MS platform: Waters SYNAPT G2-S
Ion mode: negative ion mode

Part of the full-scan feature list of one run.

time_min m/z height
2.28 172.990 1.1e5
2.28 245.010 8.5e4
2.28 369.078 6.3e4
2.28 203.000 3.7e4
2.28 242.994 3.5e4
2.28 357.077 1.9e4
2.28 369.023 9.6e3
2.28 385.108 9.2e3
2.28 399.123 8.1e3
2.28 195.065 6.0e3
2.28 215.090 5.0e3
2.28 259.025 4.1e3
2.28 123.044 4.0e3
2.28 379.060 4.0e3
2.28 363.160 3.5e3
2.28 333.059 3.2e3
2.28 381.077 2.8e3
2.28 397.071 2.6e3
2.28 287.146 2.5e3
2.28 429.133 2.3e3
2.28 315.014 2.0e3
2.34 212.001 4.5e6
2.34 218.995 1.7e5
2.34 377.140 1.5e4
2.34 161.023 5.0e3
2.42 178.050 2.6e6
2.42 263.102 3.5e5
2.42 145.061 8.7e4
2.42 250.070 4.5e4
2.42 233.011 3.8e4
2.42 322.090 2.7e4
2.42 401.176 2.0e4
2.42 327.068 1.7e4
2.42 162.055 1.4e4
2.42 217.106 1.0e4
2.42 127.051 8.7e3
2.42 206.081 8.2e3
2.42 361.109 5.6e3
2.42 399.160 5.2e3
2.42 403.155 5.0e3
2.42 357.114 4.5e3
2.42 210.076 4.0e3
2.42 299.019 3.5e3
2.42 409.107 3.1e3
2.42 209.080 3.1e3
2.42 341.029 3.0e3
2.42 441.132 2.4e3
2.42 261.132 2.2e3
2.42 271.026 2.0e3
2.42 306.099 2.0e3
2.42 176.028 2.0e3
2.42 329.029 1.7e3
2.42 417.170 1.7e3
2.48 287.020 3.3e5
2.48 241.117 2.1e5
2.48 367.099 1.2e5
2.48 289.035 4.1e4
2.48 415.027 2.3e4
2.48 207.065 2.0e4
2.48 173.045 1.9e4
2.48 525.116 1.3e4
2.48 191.055 1.1e4
2.48 369.111 8.2e3
2.48 335.130 5.7e3
2.48 309.103 5.1e3
2.48 435.085 4.7e3
2.48 371.129 4.4e3
2.48 285.005 3.9e3
2.48 355.098 3.0e3
2.48 425.103 2.5e3
2.48 301.035 2.0e3
2.48 213.075 1.8e3
2.48 197.081 1.7e3
2.54 230.011 3.6e5
2.54 150.055 4.1e4
2.54 393.044 2.6e4
2.54 331.045 1.2e4
2.54 281.098 5.3e3
2.54 411.086 3.4e3
2.54 403.192 3.2e3
2.54 226.016 2.7e3
2.54 325.035 2.6e3
2.54 403.062 1.8e3
2.54 197.128 1.8e3
2.62 193.034 3.8e4
2.62 242.011 2.2e4
2.62 257.010 1.6e4
2.62 299.074 1.4e4
2.62 215.091 1.0e4
2.62 439.118 7.1e3
2.62 177.055 6.7e3
2.62 311.074 6.0e3
2.62 237.073 2.9e3
2.62 455.113 2.5e3
2.62 131.035 2.5e3
2.68 201.112 3.3e4
2.68 379.098 2.3e4
2.68 347.131 6.4e3
2.68 331.100 5.4e3
2.68 164.071 3.4e3
2.68 341.120 3.3e3
2.68 405.170 2.5e3
2.68 453.133 1.8e3
2.68 429.170 1.6e3
2.76 203.001 2.5e5
2.76 350.084 7.7e4
2.76 230.995 4.0e4
2.76 123.045 2.7e4
2.76 151.039 1.6e4
2.76 157.086 1.1e4
2.76 259.026 1.0e4
2.76 349.146 5.6e3
2.76 363.125 2.8e3
2.76 179.070 2.6e3
2.76 308.114 2.3e3
2.76 421.165 2.3e3
2.76 254.994 2.1e3
2.90 187.007 6.1e6
2.90 107.050 5.4e5
2.90 173.081 6.4e3
2.90 527.241 4.5e3
2.90 265.069 2.5e3
2.96 495.216 3.9e5
2.96 273.005 5.7e4
2.96 195.065 3.3e4
2.96 217.016 8.5e3
2.96 225.075 2.9e3
3.02 203.001 7.2e4
3.02 373.109 2.2e4
3.02 359.130 1.1e4
3.02 395.091 1.0e4
3.02 343.136 1.0e4
3.02 427.116 2.7e3
3.10 255.133 7.2e4
3.10 375.125 5.3e4
3.10 145.061 1.9e4
3.10 397.107 1.3e4
3.10 165.055 7.5e3
3.10 383.094 7.4e3
3.10 368.077 7.0e3
3.10 383.129 5.9e3
3.10 199.096 3.5e3
3.10 221.079 2.8e3
3.10 313.035 2.5e3
3.10 287.148 2.2e3
3.10 119.050 2.1e3
3.10 403.191 2.0e3
3.10 401.176 1.8e3
3.16 185.081 9.0e4
3.16 283.025 4.2e4
3.16 207.063 3.8e4
3.16 193.050 1.7e4
3.16 203.070 9.0e3
3.16 135.045 5.1e3
3.16 439.118 4.1e3
3.16 205.049 3.2e3
3.16 263.101 2.7e3
3.16 455.147 2.4e3
3.16 477.129 2.0e3
3.16 147.046 2.0e3
3.16 409.109 1.8e3
3.16 445.165 1.8e3
3.16 111.009 1.7e3
3.24 267.133 1.0e4
3.24 212.001 8.9e3
3.24 439.154 7.5e3
3.24 239.089 5.5e3
3.24 243.122 4.1e3
3.24 435.087 3.3e3
3.24 299.020 3.2e3
3.24 285.005 3.2e3
3.24 349.147 2.8e3
3.24 489.132 2.6e3
3.24 299.158 2.6e3
3.24 437.103 2.4e3
3.24 178.050 2.1e3
3.24 381.113 1.7e3
3.24 457.068 1.7e3
3.30 393.113 4.5e3
3.30 273.041 4.3e3
3.30 249.075 4.2e3
3.30 211.059 3.4e3
3.30 365.192 2.8e3
3.30 297.041 2.6e3
3.30 209.044 2.3e3
3.30 271.026 1.6e3
3.38 363.161 2.6e4
3.38 525.224 2.2e4
3.38 204.065 1.3e4
3.38 236.091 1.3e4
3.38 343.135 1.1e4
3.38 403.155 1.1e4
3.38 495.214 7.2e3
3.38 275.020 3.8e3
3.38 369.114 3.4e3
3.38 425.136 3.3e3
3.38 285.130 3.0e3
3.38 259.026 2.8e3
3.38 541.254 1.7e3
3.38 555.234 1.6e3
3.38 331.083 1.6e3
3.44 477.169 5.0e3
3.44 471.178 2.8e3
3.50 453.169 3.1e4
3.50 245.046 3.0e4
3.50 361.146 1.1e4
3.50 449.195 1.0e4
3.50 255.132 6.1e3
3.50 303.105 2.9e3
3.50 253.106 2.6e3
3.58 215.000 9.9e4
3.58 248.094 3.0e4
3.58 197.081 2.5e4
3.58 135.045 2.5e4
3.58 219.062 1.7e4
3.58 153.091 6.8e3
3.58 527.240 6.4e3
3.58 385.145 3.5e3
3.58 379.097 2.1e3
3.63 391.098 2.1e4
3.63 387.197 6.6e3
3.63 245.137 3.7e3
3.63 459.082 3.3e3
3.63 447.216 2.2e3
3.63 131.037 2.0e3
3.71 313.089 1.5e4
3.71 273.005 1.0e4
3.71 243.121 7.2e3
3.71 335.070 6.8e3
3.71 207.063 6.4e3
3.71 383.093 3.3e3
3.71 141.092 2.8e3
3.71 265.103 2.7e3
3.77 367.098 2.0e4
3.77 193.049 1.1e4
3.77 389.079 4.0e3
3.77 333.060 3.5e3
3.77 381.113 2.6e3
3.77 253.104 2.0e3
3.77 197.117 1.8e3
3.85 325.089 4.0e4
3.85 459.143 2.7e4
3.85 393.075 1.1e4
3.85 481.125 1.1e4
3.85 222.972 1.7e3
3.85 549.109 1.7e3
3.91 295.025 1.3e5
3.91 199.006 2.8e4
3.91 385.164 1.3e4
3.91 453.133 4.3e3
3.91 377.140 2.8e3
3.91 473.123 2.1e3
3.91 201.021 1.8e3
3.97 457.128 9.8e3
3.97 215.070 6.6e3
3.97 479.109 4.3e3
3.97 359.129 3.1e3
3.97 149.060 2.6e3
3.97 245.138 2.3e3
4.05 217.016 8.8e4
4.05 425.139 3.2e4
4.05 391.098 2.5e4
4.05 193.034 1.5e4
4.05 413.079 9.8e3
4.05 447.120 9.4e3
4.05 459.084 9.3e3
4.05 137.060 8.3e3
4.05 481.065 4.1e3
4.05 397.108 2.5e3
4.05 193.085 2.0e3
4.05 509.229 1.9e3
4.11 383.165 3.2e3
4.11 421.106 1.9e3
4.19 241.106 4.5e3
4.19 242.994 3.4e3
4.19 263.088 2.8e3
4.19 528.108 1.9e3
4.24 165.054 7.7e3
4.24 355.044 7.2e3
4.24 361.145 7.0e3
4.24 447.181 4.3e3
4.24 343.136 4.0e3
4.24 297.040 3.5e3
4.24 437.101 2.7e3
4.24 481.236 2.5e3
4.24 375.160 2.2e3
4.24 451.116 2.1e3
4.24 445.200 2.0e3
4.24 411.121 1.7e3
4.32 485.158 9.0e4
4.32 187.096 2.0e4
4.32 507.139 2.0e4
4.32 209.078 1.2e4
4.32 125.097 4.3e3
4.32 346.155 2.2e3
4.32 279.082 2.1e3
4.32 413.136 2.0e3
4.32 277.064 1.9e3
4.38 527.239 3.2e4
4.38 259.026 5.9e3
4.38 427.190 4.0e3
4.38 449.194 3.6e3
4.38 283.024 2.9e3
4.38 433.201 2.5e3
4.38 399.123 2.2e3
4.38 425.138 1.8e3
4.44 373.144 6.7e3
4.44 396.105 5.8e3
4.44 389.085 4.5e3
4.44 219.062 2.9e3
4.52 495.214 1.7e5
4.52 337.133 3.5e4
4.52 145.061 1.2e4
4.52 333.202 6.2e3
4.52 631.184 4.5e3
4.52 525.224 4.3e3
4.52 405.118 3.9e3
4.52 243.121 3.9e3
4.52 455.184 3.6e3
4.52 389.138 2.9e3
4.52 399.102 2.7e3
4.52 473.103 1.9e3
4.58 269.147 7.7e5
4.58 345.150 2.2e5
4.58 361.145 1.7e4
4.58 413.136 1.7e4
4.58 251.137 1.4e4
4.58 541.254 9.4e3
4.58 375.160 3.4e3
4.58 481.122 2.0e3
4.66 405.170 1.1e5
4.66 427.151 2.1e4
4.66 231.031 9.1e3
4.66 445.201 5.1e3
4.66 267.119 4.4e3
4.66 507.139 4.1e3
4.66 385.181 3.7e3
4.66 227.127 2.6e3
4.72 425.138 1.1e4
4.72 201.021 8.1e3
4.72 383.148 3.3e3
4.72 203.127 2.6e3
4.72 395.091 1.6e3
4.80 319.188 1.4e5
4.80 387.173 3.8e4
4.80 217.016 1.1e4
4.80 385.143 3.6e3
4.80 349.197 2.7e3
4.80 363.161 2.6e3
4.80 389.177 1.7e3
4.85 345.151 3.5e4
4.85 509.230 2.5e4
4.85 399.178 6.9e3
4.85 413.136 4.8e3
4.85 357.115 1.9e3
4.91 389.085 3.0e4
4.91 429.188 5.9e3
4.91 357.096 2.3e3
4.91 495.216 2.1e3
4.99 199.096 2.8e3
4.99 383.165 2.8e3
5.05 543.270 9.8e3
5.05 174.955 4.4e3
5.05 145.930 3.0e3
5.13 425.174 1.6e4
5.13 513.224 9.9e3
5.13 398.121 5.1e3
5.13 493.159 4.2e3
5.13 433.200 3.2e3
5.13 389.139 3.0e3
5.13 193.034 2.9e3
5.13 263.002 2.9e3
5.13 411.120 2.4e3
5.13 185.116 2.3e3
5.19 243.121 1.9e4
5.19 265.103 9.8e3
5.19 361.145 6.7e3
5.19 199.132 6.6e3
5.19 345.150 6.4e3
5.19 229.015 5.6e3
5.19 333.089 1.9e3
5.27 273.168 3.2e3
5.32 443.169 2.1e3
5.38 437.102 1.2e4
5.46 405.171 4.9e3
5.46 112.985 3.9e3
5.46 239.901 2.1e3
5.46 248.958 2.0e3
5.46 209.078 1.9e3
5.46 235.924 1.6e3
5.52 355.099 1.1e4
5.52 199.096 9.2e3
5.52 221.078 6.4e3
5.52 567.161 2.5e3
5.52 207.064 1.8e3
5.60 400.137 9.0e3
5.60 185.117 4.0e3
5.60 539.241 3.2e3
5.60 219.064 2.7e3
5.60 451.117 2.4e3
